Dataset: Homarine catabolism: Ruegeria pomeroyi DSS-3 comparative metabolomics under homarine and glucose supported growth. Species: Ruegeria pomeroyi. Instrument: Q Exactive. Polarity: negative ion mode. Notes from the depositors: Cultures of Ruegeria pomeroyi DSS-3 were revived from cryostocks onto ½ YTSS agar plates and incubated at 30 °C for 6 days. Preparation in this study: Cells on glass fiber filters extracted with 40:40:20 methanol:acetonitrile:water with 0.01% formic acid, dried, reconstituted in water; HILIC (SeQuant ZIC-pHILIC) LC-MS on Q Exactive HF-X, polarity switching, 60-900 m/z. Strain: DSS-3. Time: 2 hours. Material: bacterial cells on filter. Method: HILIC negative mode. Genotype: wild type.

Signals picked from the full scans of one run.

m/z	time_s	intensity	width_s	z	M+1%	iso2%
162.078	871	3.8e4	10	-	-	-
235.953	873	6.6e4	78	-	-	-
236.912	873	5.5e4	18	-	-	-
158.934	874	1.0e5	70	-	-	-
96.984	874	7.9e4	37	-	-	-
78.966	875	6.5e4	64	-	-	-
178.062	875	5.4e4	16	-	-	-
132.019	875	4.1e4	11	-	-	-
225.089	875	3.9e4	52	-	-	-
129.018	877	6.0e4	12	-	-	-
82.960	877	3.8e4	10	-	-	-
173.009	878	1.0e5	12	-	-	-
85.028	878	7.2e4	28	-	-	-
161.082	878	5.1e4	15	-	-	-
216.918	878	4.3e4	25	-	-	-
274.897	879	4.1e4	47	-	-	-
189.040	880	1.1e5	12	-	-	-
135.067	880	3.5e4	20	-	-	-
107.037	881	3.8e4	13	-	-	-
61.026	881	3.7e4	23	-	-	-
61.017	883	1.4e5	10	-	-	-
200.094	883	4.8e4	38	-	-	-
272.884	883	1.1e5	25	-	-	-
482.962	884	5.5e4	14	-	-	-
76.003	888	5.7e4	9	-	-	-
164.082	890	5.0e4	29	-	-	-
174.067	890	3.9e4	11	-	-	-
292.892	890	3.9e4	71	-	-	-
204.089	890	3.8e4	22	-	-	-
233.924	891	3.7e4	47	-	-	-
175.024	892	3.1e5	10	-	-	-
65.997	892	1.5e5	38	-	-	-
77.968	892	7.0e4	115	-	-	-
100.945	892	6.1e4	124	-	-	-
174.078	892	4.8e4	11	-	-	-
191.093	892	4.4e4	22	-	-	-
126.030	892	3.7e4	7	-	-	-
84.027	892	3.7e4	10	-	-	-
120.019	892	3.6e4	24	-	-	-
122.035	893	1.8e5	4	-	-	-
69.008	893	7.3e4	21	-	-	-
123.019	893	6.7e4	23	-	-	-
146.054	893	5.1e4	32	-	-	-
76.987	893	3.8e4	17	-	-	-
151.062	893	3.6e4	23	-	-	-
213.074	894	1.1e5	6	-	-	-
195.905	894	9.3e4	26	-	-	-
173.957	895	1.9e5	156	1	21	-
161.082	895	5.0e4	14	-	-	-
313.931	895	4.6e4	26	-	-	-
178.061	895	3.6e4	12	-	-	-
61.027	896	4.9e4	7	-	-	-
239.140	896	3.8e4	27	-	-	-
160.892	896	3.6e4	19	-	-	-
209.009	897	7.4e4	10	-	-	-
165.019	897	6.9e4	26	-	-	-
235.121	897	5.7e4	92	-	-	-
123.901	897	4.6e4	27	-	-	-
208.934	898	3.8e4	18	-	-	-
240.871	899	1.6e5	27	-	-	-
61.017	900	2.0e5	14	-	-	-
236.870	900	7.0e4	20	-	-	-
238.870	901	1.1e5	27	-	-	-
162.893	901	6.0e4	29	-	-	-
156.894	901	3.9e4	25	-	-	-
270.925	901	3.7e4	10	-	-	-
61.017	902	2.3e5	5	-	-	-
234.872	903	1.1e5	21	-	-	-
239.871	903	6.2e4	26	-	-	-
99.055	904	3.7e4	8	-	-	-
131.035	905	2.9e5	6	-	-	-
134.035	905	2.5e5	12	-	-	-
122.035	905	2.3e5	14	-	-	-
157.051	905	2.2e5	6	-	-	-
189.078	905	1.3e5	31	-	-	-
90.009	905	1.2e5	5	-	-	-
161.046	905	9.1e4	4	-	-	-
119.024	905	8.7e4	7	-	-	-
133.040	905	7.2e4	15	-	-	-
242.873	905	6.4e4	28	-	-	-
89.013	905	5.7e4	30	-	-	-
174.067	905	5.6e4	5	-	-	-
216.089	905	5.5e4	8	-	-	-
158.046	905	5.2e4	27	-	-	-
188.057	905	4.7e4	7	-	-	-
146.054	905	4.5e4	9	-	-	-
185.083	905	4.5e4	8	-	-	-
164.082	905	4.4e4	7	-	-	-
162.078	905	4.3e4	27	-	-	-
151.050	905	4.1e4	23	-	-	-
98.035	905	3.7e4	35	-	-	-
210.078	905	3.7e4	20	-	-	-
61.026	905	3.5e4	18	-	-	-
237.871	906	1.1e5	25	-	-	-
159.893	909	3.6e4	25	-	-	-
174.954	911	1.4e5	143	-	-	-
481.977	912	4.8e4	19	-	-	-
228.070	913	3.7e4	27	-	-	-
61.036	915	3.6e4	7	-	-	-
135.067	916	4.4e4	8	-	-	-
244.906	917	4.4e4	24	-	-	-
96.976	920	3.0e5	83	-	-	-
117.928	920	1.0e5	50	-	-	-
232.924	921	1.9e5	167	-	-	-
226.873	921	4.2e4	65	-	-	-
61.027	922	4.4e4	31	-	-	-
214.081	923	1.2e5	10	-	-	-
134.046	923	4.1e4	30	-	-	-
69.008	926	7.0e4	29	-	-	-
61.017	928	1.7e5	5	-	-	-
117.928	928	1.4e5	18	-	-	-
216.089	929	5.4e4	19	-	-	-
119.060	929	4.9e4	11	-	-	-
228.089	929	3.9e4	17	-	-	-
122.035	930	2.3e5	8	-	-	-
185.082	930	4.1e4	8	-	-	-
117.091	930	3.7e4	13	-	-	-
124.051	931	1.8e5	20	-	-	-
107.024	931	1.8e5	10	-	-	-
66.009	931	1.7e5	4	-	-	-
99.019	931	9.5e4	38	-	-	-
155.946	931	7.1e4	123	-	-	-
76.987	931	5.6e4	10	-	-	-
210.078	931	4.9e4	20	-	-	-
178.062	931	4.4e4	17	-	-	-
193.072	931	3.8e4	17	-	-	-
151.062	931	3.7e4	11	-	-	-
310.902	932	5.7e4	74	-	-	-
115.006	934	3.7e4	28	-	-	-
80.964	936	4.1e5	10	-	-	-
135.067	938	4.4e4	24	-	-	-
61.005	939	3.6e4	9	-	-	-
114.933	940	6.3e4	77	-	-	-
262.908	940	4.5e4	51	-	-	-
61.017	941	2.6e5	6	-	-	-
96.984	941	9.1e4	67	-	-	-
180.957	941	3.9e4	7	-	-	-
119.060	941	3.8e4	15	-	-	-
90.970	942	3.5e5	86	-	-	-
234.932	942	6.5e4	63	-	-	-
68.995	942	4.2e4	19	-	-	-
80.916	944	3.5e4	19	-	-	-
283.637	945	3.9e4	457	-	-	-
93.033	946	1.5e5	145	-	-	-
194.939	946	1.1e5	118	-	-	-
92.049	946	9.2e4	73	-	-	-
117.928	947	1.3e5	15	-	-	-
61.026	947	5.1e4	26	-	-	-
82.048	947	3.7e4	7	-	-	-
98.024	948	2.0e5	183	-	-	-
122.035	948	2.0e5	17	-	-	-
66.009	948	1.6e5	14	-	-	-
84.019	948	5.7e4	16	-	-	-
174.067	948	5.6e4	14	-	-	-
200.094	948	5.0e4	16	-	-	-
98.035	948	5.0e4	38	-	-	-
160.062	948	4.5e4	12	-	-	-
184.062	948	3.7e4	16	-	-	-
146.054	948	3.7e4	13	-	-	-
90.009	949	1.1e5	12	-	-	-
93.008	949	1.0e5	13	-	-	-
138.030	949	6.9e4	16	-	-	-
183.067	949	5.1e4	7	-	-	-
120.019	949	4.8e4	24	-	-	-
115.003	949	4.2e4	38	-	-	-
75.008	950	3.5e5	160	-	-	-
61.017	950	2.3e5	9	-	-	-
121.043	950	4.4e4	13	-	-	-
264.899	950	4.2e4	19	-	-	-
98.965	950	4.0e4	29	-	-	-
61.010	950	4.0e4	18	-	-	-
76.987	950	3.9e4	17	-	-	-
164.082	951	5.3e4	44	-	-	-
82.960	951	4.7e4	21	-	-	-
191.057	951	4.3e4	12	-	-	-
135.030	951	4.1e4	37	-	-	-
72.992	953	5.5e4	31	-	-	-
118.926	953	4.6e4	18	-	-	-
61.027	953	3.8e4	8	-	-	-
224.906	954	6.1e4	39	-	-	-
244.906	954	5.9e4	110	-	-	-
129.055	954	4.1e4	60	-	-	-
96.968	955	3.0e5	32	-	-	-
166.054	957	1.3e5	247	-	-	-
101.034	957	4.6e4	106	-	-	-
196.928	957	4.4e4	25	-	-	-
293.176	958	9.4e4	183	-	-	-
199.170	958	6.2e4	69	-	-	-
174.961	958	3.7e4	26	-	-	-
144.975	959	6.1e4	19	-	-	-
228.089	959	4.7e4	16	-	-	-
122.035	960	2.9e5	15	-	-	-
157.051	960	1.8e5	12	-	-	-
133.040	960	8.1e4	11	-	-	-
119.060	960	5.6e4	21	-	-	-
61.026	960	4.2e4	11	-	-	-
61.021	960	3.9e4	12	-	-	-
233.924	960	3.8e4	38	-	-	-
118.926	960	3.6e4	17	-	-	-
292.892	960	3.6e4	8	-	-	-
99.925	961	5.6e4	39	-	-	-
89.013	961	5.2e4	27	-	-	-
68.995	962	4.9e4	14	-	-	-
262.908	963	5.4e4	90	-	-	-
188.057	963	4.5e4	13	-	-	-
117.091	963	3.9e4	35	-	-	-
238.889	963	3.6e4	12	-	-	-
147.067	964	1.5e5	34	-	-	-
61.016	964	1.4e5	15	-	-	-
162.067	964	1.4e5	24	-	-	-
189.078	964	1.4e5	9	-	-	-
214.080	964	1.1e5	173	-	-	-
94.003	964	7.5e4	12	-	-	-
191.093	964	5.1e4	28	-	-	-
134.972	964	4.5e4	18	-	-	-
857.271	964	4.2e4	13	-	-	-
61.002	965	7.0e4	6	-	-	-
179.057	965	5.5e4	9	-	-	-
185.083	965	4.5e4	18	-	-	-
99.019	966	1.3e5	36	-	-	-
95.979	967	3.7e5	9	-	-	-
120.019	969	3.9e4	16	-	-	-
61.004	970	3.5e4	10	-	-	-
224.915	971	3.5e4	11	-	-	-
473.283	972	3.9e4	11	-	-	-
80.964	973	4.2e5	5	-	-	-
178.933	974	4.7e4	86	-	-	-
66.009	975	2.2e5	4	-	-	-
65.997	975	2.1e5	20	-	-	-
107.024	975	2.0e5	20	-	-	-
99.019	975	1.5e5	4	-	-	-
108.019	975	1.4e5	14	-	-	-
67.029	975	7.3e4	59	-	-	-
151.062	975	6.2e4	13	-	-	-
108.038	975	6.1e4	8	-	-	-
205.073	975	5.1e4	19	-	-	-
112.039	975	5.1e4	56	-	-	-
210.078	975	4.5e4	8	-	-	-
146.054	975	3.9e4	15	-	-	-
151.050	975	3.7e4	8	-	-	-
95.979	976	3.6e5	7	-	-	-
209.009	976	2.3e5	11	-	-	-
228.932	976	9.6e4	135	-	-	-
165.019	977	1.0e5	13	-	-	-
117.928	977	1.0e5	26	-	-	-
80.011	978	7.7e4	73	-	-	-
61.014	978	6.3e4	55	-	-	-
100.003	979	3.9e4	148	-	-	-
226.870	979	3.7e4	9	-	-	-
238.889	979	3.5e4	13	-	-	-
61.004	980	5.1e4	12	-	-	-
61.017	981	2.0e5	6	-	-	-
222.915	981	1.1e5	132	-	-	-
171.138	981	5.6e4	37	-	-	-
192.910	981	5.0e4	131	-	-	-
115.005	981	3.6e4	56	-	-	-
95.979	982	3.7e5	6	-	-	-
188.939	982	9.0e4	127	-	-	-
122.966	983	1.2e5	126	-	-	-
204.913	983	7.3e4	43	-	-	-
158.072	983	3.6e4	13	-	-	-
162.959	985	1.6e5	146	-	-	-
107.037	985	4.2e4	8	-	-	-
221.154	986	3.8e4	55	-	-	-
96.976	987	2.4e5	8	-	-	-
310.902	987	4.6e4	91	-	-	-
328.879	987	4.3e4	9	-	-	-
174.946	987	3.6e4	28	-	-	-
96.968	988	2.6e5	162	-	-	-
226.872	989	4.0e4	77	-	-	-
294.904	989	3.7e4	12	-	-	-
61.016	990	2.0e5	11	-	-	-
66.008	990	1.6e5	6	-	-	-
110.024	990	4.3e4	17	-	-	-
313.931	990	3.9e4	12	-	-	-
191.057	991	4.2e4	11	-	-	-
146.045	991	4.1e4	16	-	-	-
123.901	993	3.6e4	4	-	-	-
90.970	994	4.2e5	5	-	-	-
138.019	995	7.3e4	11	-	-	-
89.013	995	5.3e4	12	-	-	-
154.061	995	5.0e4	25	-	-	-
121.040	996	1.1e5	18	-	-	-
122.035	997	2.6e5	17	-	-	-
162.066	997	1.6e5	22	-	-	-
189.078	997	1.4e5	12	-	-	-
160.051	997	1.2e5	8	-	-	-
90.009	997	1.1e5	11	-	-	-
119.024	997	1.1e5	15	-	-	-
133.040	997	1.0e5	7	-	-	-
216.089	997	9.0e4	12	-	-	-
150.030	997	6.8e4	24	-	-	-
138.030	997	6.5e4	14	-	-	-
201.078	997	6.2e4	69	-	-	-
185.083	997	6.1e4	23	-	-	-
183.067	997	6.0e4	14	-	-	-
165.077	997	6.0e4	67	-	-	-
225.089	997	5.9e4	13	-	-	-
161.082	997	5.5e4	66	-	-	-
107.037	997	5.4e4	8	-	-	-
119.060	997	5.3e4	16	-	-	-
61.004	997	5.3e4	12	-	-	-
158.046	997	5.2e4	10	-	-	-
179.057	997	5.0e4	19	-	-	-
228.089	997	4.9e4	16	-	-	-
92.032	997	4.9e4	9	-	-	-
120.019	997	4.7e4	10	-	-	-
203.057	997	4.6e4	11	-	-	-
135.030	997	4.5e4	16	-	-	-
243.100	997	4.4e4	8	-	-	-
160.062	997	4.4e4	21	-	-	-
159.030	997	4.3e4	8	-	-	-
205.073	997	4.2e4	26	-	-	-
203.093	997	4.1e4	12	-	-	-
210.078	997	4.1e4	24	-	-	-
199.062	997	4.0e4	9	-	-	-
61.036	998	9.3e4	13	-	-	-
151.050	998	3.8e4	18	-	-	-
76.003	998	3.8e4	5	-	-	-
180.957	999	4.1e4	16	-	-	-
427.124	1000	6.3e4	12	-	-	-
284.414	1000	5.6e4	13	-	-	-
191.093	1000	3.5e4	10	-	-	-
61.026	1001	4.5e4	21	-	-	-
117.091	1001	3.9e4	47	-	-	-
115.003	1001	3.7e4	23	-	-	-
294.904	1001	3.6e4	14	-	-	-
235.121	1002	5.1e4	68	-	-	-
80.964	1002	4.2e5	15	-	-	-
112.936	1002	1.2e5	11	-	-	-
81.045	1003	4.3e5	12	-	-	-
61.115	1004	1.5e5	20	-	-	-
855.255	1004	6.4e4	17	-	-	-
108.039	1004	4.7e4	6	-	-	-
298.914	1004	4.2e4	5	-	-	-
116.958	1005	4.5e4	30	-	-	-
129.055	1010	5.6e4	85	-	-	-
202.119	1012	4.4e4	17	-	-	-
61.026	1013	4.9e4	60	-	-	-
325.602	1013	4.6e4	10	-	-	-
336.899	1013	3.7e4	7	-	-	-
216.732	1014	1.0e5	6	-	-	-
652.211	1015	1.5e5	13	1	31	-
216.135	1017	1.8e5	23	-	-	-
80.964	1018	4.0e5	12	-	-	-
61.002	1019	6.6e4	8	-	-	-
135.030	1019	5.2e4	9	-	-	-
61.016	1022	1.3e5	4	-	-	-
178.933	1022	3.5e4	23	-	-	-
196.935	1023	3.6e4	6	-	-	-
61.036	1024	7.6e4	21	-	-	-
196.976	1024	3.6e4	8	-	-	-
96.976	1025	2.3e5	98	-	-	-
180.957	1025	3.9e4	13	-	-	-
82.029	1026	3.8e5	14	-	-	-
122.035	1026	2.5e5	37	-	-	-
66.008	1026	1.8e5	7	-	-	-
179.057	1026	6.1e4	5	-	-	-
146.024	1026	4.5e4	14	-	-	-
126.030	1026	4.4e4	12	-	-	-
188.057	1026	4.4e4	32	-	-	-
137.046	1026	4.4e4	9	-	-	-
193.072	1026	4.1e4	14	-	-	-
85.039	1026	4.0e4	13	-	-	-
205.073	1026	3.7e4	13	-	-	-
146.054	1026	3.6e4	11	-	-	-
130.040	1027	2.2e5	12	-	-	-
90.009	1027	1.1e5	12	-	-	-
93.008	1027	9.5e4	7	-	-	-
202.073	1027	8.3e4	12	-	-	-
161.046	1027	8.2e4	4	-	-	-
216.088	1027	7.7e4	4	-	-	-
156.056	1027	5.2e4	16	-	-	-
161.082	1027	5.0e4	12	-	-	-
89.013	1027	4.6e4	16	-	-	-
184.062	1027	4.6e4	16	-	-	-
225.089	1027	4.5e4	54	-	-	-
228.089	1027	4.3e4	20	-	-	-
191.093	1027	4.1e4	9	-	-	-
203.093	1027	3.9e4	24	-	-	-
178.061	1028	3.8e4	17	-	-	-
132.019	1028	3.8e4	29	-	-	-
505.979	1028	3.8e4	12	-	-	-
115.050	1028	4.1e4	13	-	-	-
232.084	1029	3.6e4	7	-	-	-
122.966	1032	1.0e5	87	-	-	-
294.904	1032	3.9e4	10	-	-	-
61.016	1036	1.7e5	6	-	-	-
151.062	1036	4.3e4	42	-	-	-
81.045	1039	4.1e5	7	-	-	-
107.036	1041	3.8e5	5	-	-	-
214.081	1041	1.1e5	30	-	-	-
154.061	1043	5.0e4	71	-	-	-
141.030	1043	4.0e4	13	-	-	-
92.032	1043	3.5e4	19	-	-	-
61.017	1044	1.8e5	5	-	-	-
116.024	1044	6.3e4	27	-	-	-
61.027	1044	4.9e4	36	-	-	-
121.040	1045	1.1e5	38	-	-	-
193.073	1045	4.3e4	10	-	-	-
